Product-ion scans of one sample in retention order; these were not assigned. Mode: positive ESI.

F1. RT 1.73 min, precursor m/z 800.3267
  x=280.0974 y=100
  x=281.0987 y=7
  x=283.1053 y=3
  x=345.0773 y=9
  x=363.0872 y=4
  x=410.1532 y=11
  x=410.6562 y=4
  x=540.2113 y=20
  x=540.7116 y=16
  x=541.2112 y=8
  x=605.1912 y=3

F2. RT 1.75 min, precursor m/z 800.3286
  x=280.0968 y=100
  x=281.0998 y=9
  x=345.0764 y=10
  x=363.0859 y=4
  x=410.1536 y=13
  x=410.6568 y=6
  x=540.2112 y=25
  x=540.7131 y=15
  x=541.2117 y=8
  x=605.1871 y=4

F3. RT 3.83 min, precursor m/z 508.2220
  x=245.1290 y=4
  x=264.1017 y=51
  x=267.1101 y=100
  x=386.1605 y=5

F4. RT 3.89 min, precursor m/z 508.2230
  x=245.1279 y=3
  x=264.1014 y=55
  x=265.1040 y=5
  x=267.1100 y=100
  x=386.1612 y=5

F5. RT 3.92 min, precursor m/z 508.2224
  x=245.1283 y=4
  x=264.1019 y=46
  x=265.1055 y=6
  x=267.1102 y=100
  x=386.1626 y=4
  x=386.6643 y=3

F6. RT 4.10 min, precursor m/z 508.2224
  x=245.1273 y=3
  x=264.1017 y=50
  x=265.1033 y=3
  x=267.1098 y=100
  x=386.1623 y=4

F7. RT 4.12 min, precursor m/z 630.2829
  x=264.1017 y=100
  x=265.1045 y=7
  x=386.1610 y=24
  x=386.6628 y=11
  x=387.1642 y=4

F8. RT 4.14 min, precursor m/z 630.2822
  x=264.1017 y=100
  x=265.1040 y=5
  x=386.1615 y=26
  x=386.6622 y=12
  x=387.1642 y=3

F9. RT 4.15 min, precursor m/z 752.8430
  x=264.1015 y=100
  x=265.1047 y=6
  x=386.1620 y=14
  x=386.6640 y=6
  x=508.2215 y=15
  x=508.7227 y=10
  x=509.2250 y=3

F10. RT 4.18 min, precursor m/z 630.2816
  x=264.1015 y=100
  x=265.1042 y=5
  x=386.1613 y=23
  x=386.6633 y=11

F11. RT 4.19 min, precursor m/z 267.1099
  x=130.0650 y=3
  x=134.0460 y=12
  x=165.0235 y=4
  x=182.0493 y=32
  x=267.1101 y=100

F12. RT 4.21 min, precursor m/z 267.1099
  x=130.0643 y=3
  x=134.0459 y=13
  x=165.0241 y=3
  x=181.0753 y=4
  x=182.0492 y=44
  x=183.0502 y=4
  x=248.0939 y=3
  x=267.1104 y=100

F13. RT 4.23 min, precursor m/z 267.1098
  x=130.0652 y=3
  x=134.0459 y=15
  x=165.0231 y=4
  x=182.0496 y=43
  x=183.0512 y=4
  x=248.0975 y=4
  x=267.1107 y=100

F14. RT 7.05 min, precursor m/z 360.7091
  x=234.1428 y=5
  x=247.1329 y=52
  x=256.1386 y=100
  x=265.1431 y=10
  x=266.1061 y=14
  x=284.1176 y=11
  x=302.1277 y=8
  x=360.7086 y=43

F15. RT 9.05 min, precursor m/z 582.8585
  x=376.2600 y=6
  x=395.2324 y=100
  x=395.7345 y=45
  x=396.2339 y=11
  x=404.2385 y=47
  x=404.7403 y=21
  x=405.2422 y=4
  x=582.8568 y=60

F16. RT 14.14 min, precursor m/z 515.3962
  x=85.1011 y=4
  x=95.0858 y=4
  x=109.1012 y=4
  x=112.0278 y=27
  x=131.0013 y=12
  x=197.0809 y=14
  x=223.0493 y=15
  x=231.1429 y=36
  x=240.1492 y=4
  x=295.1941 y=15
  x=296.1990 y=3
  x=313.2061 y=10
  x=313.2748 y=3
  x=331.2166 y=8
  x=350.2575 y=100
  x=350.7592 y=39
  x=351.2611 y=8
  x=387.2426 y=13
  x=388.2455 y=4
  x=405.2560 y=3
  x=515.3947 y=32

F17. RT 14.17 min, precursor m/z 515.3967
  x=71.0854 y=3
  x=81.0695 y=4
  x=85.1010 y=7
  x=95.0856 y=5
  x=112.0282 y=31
  x=121.0339 y=3
  x=131.0016 y=13
  x=149.0116 y=3
  x=197.0809 y=12
  x=223.0491 y=23
  x=231.1430 y=39
  x=240.1476 y=4
  x=295.1942 y=16
  x=296.1972 y=3
  x=313.2048 y=12
  x=313.2726 y=4
  x=331.2149 y=6
  x=350.2574 y=100
  x=350.7586 y=38
  x=351.2610 y=9
  x=387.2415 y=19
  x=388.2454 y=3
  x=405.2552 y=4
  x=515.3945 y=33

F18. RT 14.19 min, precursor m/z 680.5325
  x=231.1428 y=11
  x=350.2574 y=69
  x=350.7590 y=31
  x=351.2601 y=7
  x=353.2655 y=100
  x=354.2693 y=15
  x=515.3942 y=31
  x=515.8961 y=20
  x=516.3969 y=7

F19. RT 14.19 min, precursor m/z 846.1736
  x=350.2570 y=100
  x=350.7586 y=41
  x=351.2604 y=11
  x=515.3945 y=49
  x=515.8964 y=31
  x=516.3972 y=12
  x=680.5322 y=3

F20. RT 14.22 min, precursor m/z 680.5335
  x=231.1423 y=14
  x=350.2577 y=65
  x=350.7592 y=27
  x=351.2610 y=7
  x=353.2657 y=100
  x=354.2690 y=16
  x=515.3952 y=33
  x=515.8965 y=22
  x=516.3972 y=7

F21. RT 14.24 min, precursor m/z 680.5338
  x=231.1431 y=10
  x=350.2574 y=60
  x=350.7601 y=25
  x=351.2603 y=5
  x=353.2657 y=100
  x=354.2697 y=15
  x=515.3948 y=34
  x=515.8962 y=21
  x=516.3978 y=7

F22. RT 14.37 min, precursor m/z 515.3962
  x=85.1007 y=7
  x=95.0860 y=5
  x=112.0280 y=31
  x=131.0019 y=12
  x=197.0805 y=6
  x=223.0491 y=22
  x=231.1436 y=32
  x=295.1945 y=14
  x=313.2053 y=9
  x=331.2152 y=7
  x=350.2574 y=100
  x=350.7602 y=34
  x=351.2589 y=10
  x=387.2420 y=13
  x=515.3948 y=34

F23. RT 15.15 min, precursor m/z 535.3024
  x=233.2270 y=5
  x=251.2370 y=15
  x=269.2468 y=15
  x=535.3015 y=100

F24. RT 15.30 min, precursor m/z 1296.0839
  x=637.3047 y=19
  x=638.3080 y=8
  x=659.2866 y=100
  x=660.2899 y=35
  x=661.2937 y=7
  x=974.9529 y=6
  x=975.4579 y=8
  x=975.9595 y=5
  x=977.4342 y=19
  x=977.9354 y=20
  x=978.4376 y=14
  x=978.9405 y=5
  x=1292.5740 y=4
  x=1293.0853 y=11
  x=1293.5995 y=16
  x=1294.1019 y=12
  x=1296.0844 y=34

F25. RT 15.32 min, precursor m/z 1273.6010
  x=581.2427 y=14
  x=582.2459 y=4
  x=637.3051 y=100
  x=638.3084 y=34
  x=639.3111 y=6
  x=1273.6005 y=45

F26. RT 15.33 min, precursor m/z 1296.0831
  x=637.3048 y=18
  x=638.3084 y=8
  x=659.2869 y=100
  x=659.7878 y=4
  x=660.2905 y=36
  x=661.2932 y=7
  x=974.9541 y=4
  x=975.4567 y=6
  x=975.9607 y=4
  x=977.4342 y=18
  x=977.9360 y=20
  x=978.4380 y=12
  x=978.9374 y=4
  x=1293.0867 y=7
  x=1293.5961 y=11
  x=1294.1044 y=7
  x=1296.0851 y=30

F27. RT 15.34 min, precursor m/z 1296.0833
  x=637.3056 y=18
  x=638.3087 y=9
  x=659.2869 y=100
  x=659.7875 y=3
  x=660.2901 y=37
  x=661.2931 y=8
  x=974.9539 y=5
  x=975.4593 y=6
  x=975.9598 y=4
  x=977.4338 y=17
  x=977.9343 y=20
  x=978.4363 y=11
  x=978.9407 y=4
  x=1293.0905 y=6
  x=1293.5978 y=11
  x=1294.1001 y=7
  x=1296.0825 y=33

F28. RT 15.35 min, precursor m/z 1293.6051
  x=637.3051 y=34
  x=638.3083 y=13
  x=654.3309 y=4
  x=659.2866 y=100
  x=659.7892 y=3
  x=660.2902 y=30
  x=661.2932 y=5
  x=974.9525 y=8
  x=975.4579 y=8
  x=975.9577 y=5
  x=977.4329 y=17
  x=977.9362 y=17
  x=978.4354 y=9
  x=1293.6000 y=14

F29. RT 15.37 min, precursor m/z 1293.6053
  x=637.3041 y=29
  x=638.3071 y=11
  x=654.3309 y=4
  x=659.2855 y=100
  x=659.7870 y=3
  x=660.2896 y=30
  x=661.2926 y=4
  x=974.9548 y=7
  x=975.4534 y=7
  x=975.9567 y=4
  x=977.4319 y=19
  x=977.9339 y=20
  x=978.4380 y=9
  x=1293.5983 y=14

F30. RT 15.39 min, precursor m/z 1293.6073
  x=637.3049 y=25
  x=638.3091 y=10
  x=654.3332 y=3
  x=659.2866 y=100
  x=659.7877 y=3
  x=660.2902 y=31
  x=661.2933 y=5
  x=974.9563 y=5
  x=975.4594 y=6
  x=975.9615 y=3
  x=977.4337 y=20
  x=977.9360 y=20
  x=978.4381 y=10
  x=1293.6008 y=13

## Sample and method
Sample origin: Burkholderia
Mass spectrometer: impact
Sample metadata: time: 24 h; medium: LB; extract: ethyl acetate
Data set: Burkholderia trimethoprim LB
MassIVE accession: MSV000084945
